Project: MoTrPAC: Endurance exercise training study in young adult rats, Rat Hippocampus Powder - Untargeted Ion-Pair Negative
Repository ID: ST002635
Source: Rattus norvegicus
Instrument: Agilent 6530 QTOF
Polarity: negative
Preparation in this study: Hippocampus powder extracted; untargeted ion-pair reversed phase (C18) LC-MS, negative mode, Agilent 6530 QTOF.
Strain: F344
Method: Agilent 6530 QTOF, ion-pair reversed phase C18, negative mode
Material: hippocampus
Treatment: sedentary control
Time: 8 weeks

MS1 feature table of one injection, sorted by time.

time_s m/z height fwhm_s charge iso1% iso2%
737 621.002 1.5e3 9 - - -
737 374.992 1.1e3 5 - - -
737 583.962 9.4e2 16 - - -
738 538.999 2.0e3 7 - - -
738 217.003 1.3e3 8 - - -
738 381.010 1.2e3 14 - - -
738 589.979 1.2e3 15 - - -
738 498.983 1.1e3 8 - - -
738 383.984 1.1e3 9 - - -
738 550.966 9.5e2 7 - - -
738 262.976 9.5e2 10 - - -
739 463.013 3.0e3 14 - - -
739 629.993 1.2e3 23 - - -
739 662.987 1.2e3 16 1 56 -
739 541.975 1.1e3 11 - - -
739 650.815 9.9e2 9 - - -
739 730.620 9.9e2 25 - - -
740 276.991 1.3e3 13 - - -
740 395.882 1.2e3 14 - - -
740 510.950 1.0e3 14 - - -
741 225.926 3.1e3 21 - - -
743 587.005 2.2e3 18 - - -
743 1181.377 1.0e3 6 1 66 37
743 310.904 9.5e2 14 - - -
747 414.260 3.3e3 7 - - -
750 820.768 1.0e3 9 - - -
753 294.982 1.3e3 7 - - -
754 119.036 1.2e3 8 - - -
755 1062.019 2.7e3 4 - - -
755 805.981 1.9e3 9 - - -
755 879.386 1.3e3 8 - - -
757 112.986 1.6e3 8 - - -
758 512.269 1.4e3 6 - - -
760 905.746 1.0e3 11 - - -
762 484.375 1.3e3 7 - - -
762 651.026 1.1e3 12 - - -
763 627.030 1.3e3 9 - - -
763 593.016 1.0e3 11 - - -
767 505.007 1.2e3 13 - - -
768 545.028 9.9e2 14 - - -
768 705.037 9.7e2 9 - - -
769 609.033 1.2e3 14 - - -
769 339.301 1.0e3 12 - - -
770 675.033 1.1e3 9 - - -
770 513.992 1.0e3 16 - - -
771 621.033 1.3e3 16 - - -
771 703.038 1.1e3 22 - - -
771 599.033 1.1e3 12 - - -
771 559.036 1.1e3 16 - - -
771 643.032 1.0e3 14 - - -
771 609.040 1.0e3 12 - - -
772 757.032 1.1e3 10 - - -
772 425.339 9.7e2 8 - - -
773 595.032 1.3e3 8 1 62 -
773 545.019 1.2e3 14 - - -
773 387.025 1.2e3 51 - - -
774 635.052 9.7e2 5 - - -
775 469.031 1.7e3 9 - - -
775 715.038 1.5e3 26 - - -
775 789.025 9.6e2 8 - - -
776 689.024 1.4e3 10 - - -
776 669.046 1.3e3 15 - - -
776 657.035 1.1e3 13 - - -
777 675.039 1.5e3 5 - - -
777 597.035 1.2e3 11 - - -
777 707.046 1.1e3 7 - - -
777 731.050 9.6e2 13 - - -
778 697.033 1.5e3 21 - - -
778 797.045 1.3e3 9 - - -
778 569.027 1.2e3 17 - - -
778 775.030 1.1e3 8 - - -
778 645.039 1.0e3 6 - - -
779 555.353 1.5e3 5 - - -
779 837.027 1.1e3 9 - - -
779 571.046 1.1e3 12 - - -
779 551.026 9.8e2 8 - - -
779 783.026 9.6e2 7 - - -
780 558.328 2.0e3 7 1 56 -
780 769.043 1.1e3 12 - - -
781 719.037 1.4e3 14 - - -
781 797.032 1.3e3 14 - - -
781 587.025 1.3e3 23 - - -
781 767.032 1.1e3 10 - - -
781 428.275 1.0e3 6 - - -
781 589.032 9.6e2 14 - - -
782 629.030 1.3e3 11 - - -
782 747.032 1.2e3 11 - - -
782 735.051 1.1e3 15 - - -
782 883.034 1.0e3 10 - - -
782 781.029 9.7e2 19 - - -
783 955.973 2.0e3 71 - - -
783 753.031 1.3e3 14 - - -
783 639.037 1.2e3 23 - - -
783 635.040 1.1e3 5 - - -
783 940.005 1.0e3 7 - - -
784 401.338 1.3e3 7 - - -
784 143.991 1.0e3 30 - - -
785 709.043 1.8e3 9 - - -
785 737.047 1.5e3 13 - - -
785 741.039 1.5e3 10 - - -
